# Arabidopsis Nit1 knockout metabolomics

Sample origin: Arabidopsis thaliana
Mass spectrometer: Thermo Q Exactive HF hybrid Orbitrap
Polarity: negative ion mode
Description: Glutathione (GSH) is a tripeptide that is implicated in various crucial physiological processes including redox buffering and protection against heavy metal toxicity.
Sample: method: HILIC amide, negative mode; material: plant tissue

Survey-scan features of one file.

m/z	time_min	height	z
309.0830	4.50	3.3e5	1
91.0025	4.51	1.9e6	-
344.0989	4.51	2.4e5	-
567.2090	4.51	2.3e5	1
521.2034	4.52	7.2e5	-
584.1994	4.52	2.9e5	1
142.0500	4.53	8.7e5	1
160.0606	4.54	1.1e6	1
101.0232	4.54	5.5e5	-
91.0024	4.55	1.9e6	-
195.8103	4.55	1.0e6	-
133.0496	4.55	6.9e5	-
112.9845	4.56	4.3e5	-
280.0828	4.58	2.7e5	-
197.8074	4.59	1.1e6	-
199.8045	4.59	5.3e5	-
353.8586	4.59	3.6e5	-
444.1373	4.59	2.9e5	1
581.1885	4.59	2.9e5	1
386.1543	4.59	2.4e5	-
187.8604	4.62	1.5e6	1
323.0985	4.62	8.9e5	1
214.8796	4.62	8.7e5	-
162.8382	4.62	7.2e5	-
133.0495	4.62	6.7e5	-
162.9390	4.62	4.8e5	-
190.9279	4.62	3.7e5	-
164.8353	4.62	2.6e5	-
241.8988	4.62	2.6e5	-
160.8411	4.62	7.3e5	-
146.9650	4.62	7.0e5	-
146.9376	4.62	3.5e5	-
211.0279	4.62	3.2e5	-
301.1061	4.62	3.2e5	-
328.1251	4.62	2.5e5	-
179.0377	4.62	2.4e5	-
223.0458	4.62	2.3e5	-
216.8766	4.63	3.0e5	-
167.0553	4.64	3.4e6	1
132.8667	4.64	1.5e6	-
342.1043	4.64	3.4e5	-
392.1930	4.64	2.9e5	-
322.0935	4.65	4.2e5	-
325.1142	4.66	1.7e6	1
239.0771	4.66	1.4e6	1
122.9746	4.66	6.7e5	-
128.9585	4.66	3.9e5	-
359.1352	4.66	2.6e5	-
321.0636	4.67	3.7e5	-
359.0988	4.67	2.9e5	-
315.0854	4.67	2.9e5	-
91.0024	4.68	1.9e6	-
87.0074	4.68	8.3e5	-
254.0859	4.68	3.3e5	-
100.0108	4.69	1.3e6	-
240.9965	4.69	3.3e5	-
147.0289	4.70	2.2e6	1
122.9746	4.70	1.7e6	-
124.9869	4.70	1.5e6	-
391.0328	4.70	1.1e6	-
182.9694	4.70	6.8e5	-
116.9274	4.70	6.2e5	-
400.9450	4.70	6.1e5	-
136.8621	4.70	5.5e5	-
88.9868	4.70	4.7e5	-
185.0084	4.70	3.7e5	-
158.0450	4.70	3.3e5	-
155.0340	4.70	3.1e5	-
86.7578	4.70	3.0e5	-
248.0234	4.70	2.9e5	-
256.9705	4.70	2.5e5	-
228.9800	4.70	2.3e5	-
385.1507	4.71	2.7e6	1
101.0232	4.71	2.2e6	-
115.0025	4.71	1.5e6	-
87.0075	4.71	1.4e6	-
73.0282	4.71	1.2e6	-
134.8640	4.71	1.0e6	-
130.0499	4.71	1.0e6	-
63.5035	4.71	8.9e5	-
100.9324	4.71	8.8e5	-
86.7561	4.71	5.1e5	-
130.9975	4.71	4.8e5	-
194.0451	4.71	4.4e5	-
68.9969	4.71	3.5e5	-
67.0176	4.71	3.3e5	-
174.0155	4.71	3.2e5	-
228.1240	4.71	3.1e5	-
170.9928	4.71	3.0e5	-
290.9448	4.71	2.7e5	-
229.0558	4.71	2.6e5	-
208.9854	4.72	3.6e6	1
83.0126	4.72	3.5e6	1
132.8668	4.72	1.6e6	-
418.1359	4.72	1.6e6	1
287.0045	4.72	9.5e5	-
275.0412	4.72	7.6e5	-
291.0724	4.72	7.4e5	-
322.0782	4.72	7.1e5	-
127.0026	4.72	7.0e5	-
373.0223	4.72	6.2e5	-
245.0068	4.72	5.8e5	-
63.5045	4.72	5.0e5	-
166.9952	4.72	4.0e5	-
154.9976	4.72	3.1e5	-
154.0136	4.72	2.7e5	-
255.0127	4.72	2.7e5	-
320.0631	4.72	2.5e5	-
96.9919	4.72	2.4e5	-
133.0131	4.72	4.7e5	-
390.0367	4.72	3.1e5	-
122.0236	4.72	2.8e5	-
115.0693	4.73	1.2e6	-
259.1188	4.73	2.5e5	-
227.0609	4.74	3.1e5	-
254.0924	4.74	2.7e5	-
61.9781	4.74	2.7e5	-
281.0879	4.74	5.2e5	-
521.2035	4.74	3.5e5	-
330.0831	4.75	6.4e5	-
254.0310	4.75	5.3e5	-
173.0514	4.75	4.6e5	-
392.1929	4.75	3.5e5	-
237.0402	4.76	3.4e6	1
83.0126	4.76	2.1e6	-
414.1046	4.76	1.0e6	1
146.9650	4.76	4.9e5	-
367.0631	4.76	4.3e5	-
347.0985	4.76	3.6e5	-
396.0936	4.76	3.4e5	-
163.0239	4.77	3.5e5	-
272.0262	4.77	2.6e5	-
304.0676	4.77	1.8e6	1
222.0769	4.77	1.5e6	1
132.8668	4.77	1.3e6	-
306.0580	4.77	4.2e5	-
253.9443	4.77	3.3e5	-
470.0944	4.77	2.5e5	-
186.1129	4.77	2.5e5	-
430.1214	4.78	3.7e5	-
356.0294	4.78	3.4e5	-
164.0015	4.78	3.3e5	-
74.9897	4.79	3.5e5	-
291.0831	4.79	2.5e5	-
243.0622	4.80	1.3e6	1
345.1193	4.80	5.5e5	1
279.0391	4.80	4.4e5	-
149.0445	4.80	3.2e5	-
227.0557	4.80	3.0e5	-
378.0729	4.80	2.6e5	-
195.0327	4.80	2.5e5	-
379.0692	4.80	8.1e5	-
197.0562	4.80	6.2e5	-
289.0678	4.80	6.0e5	-
312.0952	4.80	5.9e5	1
283.0859	4.81	3.1e5	-
245.0778	4.81	2.6e5	-
131.0339	4.81	2.3e5	-
85.0282	4.82	3.0e6	-
179.0554	4.82	6.5e5	-
91.0024	4.83	1.9e6	-
213.0781	4.83	4.6e5	-
351.8614	4.83	8.0e5	1
317.8817	4.83	4.4e5	-
96.9589	4.83	3.0e5	-
187.8604	4.84	1.2e6	-
214.8796	4.84	1.0e6	-
197.8074	4.84	9.0e5	-
327.1298	4.84	7.0e5	-
162.8382	4.84	6.7e5	-
160.8411	4.84	6.5e5	-
195.8103	4.84	6.2e5	-
315.8846	4.84	6.1e5	-
121.0283	4.84	4.0e5	-
199.8044	4.84	3.5e5	-
216.8766	4.84	2.7e5	-
119.0338	4.84	2.7e5	-
119.0271	4.84	2.5e5	-
71.0125	4.85	2.4e6	-
189.8574	4.85	7.8e5	-
379.1248	4.85	5.4e5	1
241.8988	4.86	3.9e5	-
146.9376	4.86	2.7e5	-
85.0282	4.88	2.2e6	-
444.1370	4.88	4.3e5	-
311.1350	4.89	2.9e6	1
433.2082	4.89	8.7e5	1
122.0317	4.89	7.2e5	-
381.0831	4.89	6.2e5	-
369.1769	4.89	4.7e5	1
449.2034	4.89	3.6e5	-
91.0024	4.90	2.0e6	-
101.0232	4.90	9.8e5	-
71.0125	4.91	2.9e6	-
115.0025	4.91	2.2e6	-
132.8668	4.91	1.3e6	-
335.1351	4.91	2.9e5	-
130.0216	4.92	4.7e5	-
325.1505	4.92	2.8e5	-
219.0296	4.92	2.4e5	-
161.9680	4.92	1.2e6	-
447.0783	4.92	2.7e5	-
326.0706	4.92	2.6e5	-
322.0182	4.92	2.6e5	-
429.0677	4.93	3.4e6	1
115.0025	4.93	2.5e6	1
324.1090	4.93	2.8e5	-
337.9922	4.93	2.7e5	-
614.1738	4.94	4.4e5	1
551.1778	4.95	2.0e6	1
389.1245	4.95	2.4e5	-
469.0814	4.95	9.3e5	1
352.1041	4.95	7.1e5	1
89.0232	4.96	3.4e6	1
224.0232	4.96	6.8e5	1
281.0702	4.96	3.4e5	-
139.0503	4.96	2.7e5	-
85.0282	4.97	1.4e6	-
379.0157	4.97	1.2e6	1
100.9324	4.97	6.7e5	-
89.0233	4.98	2.5e6	1
161.0083	4.98	1.6e6	1
640.1530	4.98	5.8e5	1
381.0315	4.98	5.7e5	-
767.1695	4.98	2.7e5	1
395.1926	4.98	2.5e5	1
577.1571	4.98	2.5e6	1
351.9806	4.98	4.4e5	-
321.1000	4.98	3.8e5	1
139.0059	4.98	3.6e5	-
165.0760	4.98	2.9e5	-
83.0126	4.99	6.6e5	-
101.0232	4.99	6.5e5	-
324.9453	4.99	6.3e5	-
430.1212	4.99	3.5e5	1
162.9674	4.99	2.5e5	-
335.9856	5.00	1.0e6	1
341.9960	5.00	4.8e5	-
291.0724	5.00	4.7e5	1
372.0066	5.00	4.3e5	-
173.0447	5.00	3.1e5	-
194.1028	5.02	2.2e6	1
91.0024	5.02	1.9e6	-
309.1194	5.03	4.1e5	1
96.9588	5.03	4.1e5	-
119.0271	5.03	2.8e5	-
197.8074	5.04	1.3e6	-
195.8103	5.04	9.5e5	-
341.1455	5.04	7.5e5	1
199.8045	5.04	6.3e5	-
315.8847	5.04	5.4e5	-
353.8585	5.04	4.9e5	-
317.8818	5.04	2.8e5	-
132.8667	5.05	1.4e6	-
91.0024	5.06	1.8e6	-
87.0075	5.06	3.9e5	-
181.0135	5.07	1.4e6	1
121.0284	5.08	1.2e6	-
242.0153	5.08	5.6e5	-
614.1735	5.08	5.3e5	1
411.2029	5.08	5.2e5	1
457.2085	5.08	4.0e5	1
184.0608	5.08	3.7e5	-
214.9961	5.08	3.4e5	-
367.0632	5.08	3.0e5	-
355.1031	5.08	2.9e5	-
75.0074	5.08	5.6e5	-
224.0046	5.08	4.5e5	-
114.0548	5.08	3.1e5	-
205.9938	5.08	2.8e5	-
75.0075	5.10	9.0e5	-
243.8991	5.10	2.4e5	-
103.0025	5.11	1.9e6	1
91.0024	5.11	1.9e6	-
399.1697	5.11	1.8e6	1
277.0203	5.11	8.1e5	1
581.1887	5.11	4.2e5	1
156.0657	5.12	2.2e6	1
381.1154	5.12	1.9e6	1
318.1196	5.12	1.9e6	1
132.8668	5.12	1.4e6	-
354.0965	5.12	1.2e6	-
134.8639	5.12	9.2e5	-
114.0549	5.12	6.9e5	-
101.0232	5.12	6.6e5	-
422.1309	5.12	5.1e5	1
379.1249	5.12	4.7e5	-
146.9650	5.12	4.5e5	-
356.0932	5.12	3.9e5	1
353.1092	5.12	3.4e5	-
339.0725	5.12	2.5e5	1
577.1571	5.12	2.5e6	1
640.1533	5.12	1.2e6	1
136.8621	5.12	3.8e5	-
116.9274	5.12	3.4e5	-
613.1338	5.12	3.2e5	1
406.1359	5.13	6.3e5	1
189.0035	5.15	4.9e5	-
297.1193	5.15	3.1e6	1
112.9868	5.15	1.9e6	1
261.0254	5.15	1.0e6	1
85.0282	5.15	1.0e6	-
319.0307	5.15	4.7e5	1
91.0024	5.16	2.0e6	-
71.0125	5.16	1.2e6	-
281.0702	5.16	6.7e5	1
317.0338	5.16	3.8e5	-
414.1045	5.16	2.8e5	-
241.8988	5.18	5.7e5	-
165.0760	5.18	4.3e5	-
168.8862	5.19	2.6e5	-
99.0075	5.20	3.1e6	-
239.0771	5.20	1.0e6	1
421.1656	5.21	2.7e5	-
187.8604	5.22	2.8e6	-
487.1248	5.22	1.4e6	1
301.0202	5.22	9.1e5	1
457.2083	5.22	5.0e5	1
311.1350	5.22	4.8e5	1
324.1089	5.22	2.8e5	-
85.0282	5.23	5.9e5	-
208.0281	5.23	4.7e5	-
209.0663	5.23	3.2e5	-
87.0075	5.25	1.3e6	-
322.0933	5.25	1.3e6	-
189.0035	5.25	3.3e5	-
100.9324	5.26	6.6e5	-
141.8670	5.26	3.1e5	-
438.9833	5.26	2.5e5	-
314.1095	5.27	2.4e5	-
557.0216	5.28	3.5e6	1
299.9855	5.28	2.5e6	1
119.2659	5.28	1.6e6	-
160.8411	5.28	1.6e6	-
162.8382	5.28	1.4e6	-
100.9324	5.28	8.5e5	-
119.2687	5.28	8.3e5	-
315.0118	5.28	7.7e5	-
241.0023	5.28	7.3e5	-
320.9595	5.28	4.6e5	-
95.9510	5.28	4.4e5	-
134.8936	5.28	4.1e5	-
194.9269	5.28	3.8e5	-
98.9547	5.28	3.7e5	-
169.0399	5.28	3.7e5	-
446.0464	5.28	3.5e5	1
379.9428	5.28	3.5e5	-
119.5167	5.28	3.2e5	-
474.0803	5.28	2.7e5	-
575.0330	5.28	2.4e5	1
395.1925	5.29	1.3e6	1
164.8353	5.29	4.1e5	-
129.0182	5.30	2.4e6	-
189.8574	5.30	1.9e6	1
315.8847	5.30	1.3e6	1
185.0173	5.30	2.9e5	-
143.8641	5.30	2.6e5	-
185.8650	5.30	2.4e5	-
197.8074	5.31	2.6e6	1
195.8103	5.31	2.0e6	-
214.8796	5.31	2.0e6	-
351.8615	5.31	9.1e5	-
353.8585	5.31	8.1e5	1
302.0883	5.31	7.3e5	1
216.8766	5.31	6.2e5	-
475.1461	5.31	5.5e5	1
101.0232	5.31	4.7e5	-
201.8016	5.31	2.8e5	-
91.0024	5.31	2.0e6	-
554.3470	5.35	1.4e6	1
327.1088	5.35	8.5e5	1
365.0899	5.35	2.6e5	-
574.0371	5.35	2.5e5	-
123.5198	5.35	2.3e5	-
132.8668	5.37	8.8e5	-
447.1877	5.37	3.8e5	1
243.8992	5.37	2.3e5	-
292.0829	5.38	8.5e5	1
85.0282	5.38	6.4e5	-
145.0132	5.38	5.6e5	-
481.1212	5.38	5.1e5	1
175.0240	5.38	4.7e5	-
129.0182	5.39	2.6e6	-
111.0076	5.39	1.6e6	-
112.9869	5.39	1.3e6	-
71.0125	5.39	8.1e5	-
347.0259	5.39	7.3e5	-
475.1721	5.39	6.9e5	1
146.9650	5.39	5.8e5	-
400.0744	5.39	4.3e5	1
89.0231	5.39	4.3e5	-
136.8621	5.39	3.6e5	-
116.9274	5.39	3.3e5	-
311.1350	5.39	3.1e5	-
365.0363	5.39	2.5e5	-
162.9390	5.39	2.5e5	-
325.1142	5.40	1.1e6	1
133.0131	5.40	9.8e5	-
132.8668	5.41	1.1e6	-
194.0487	5.41	7.2e5	1
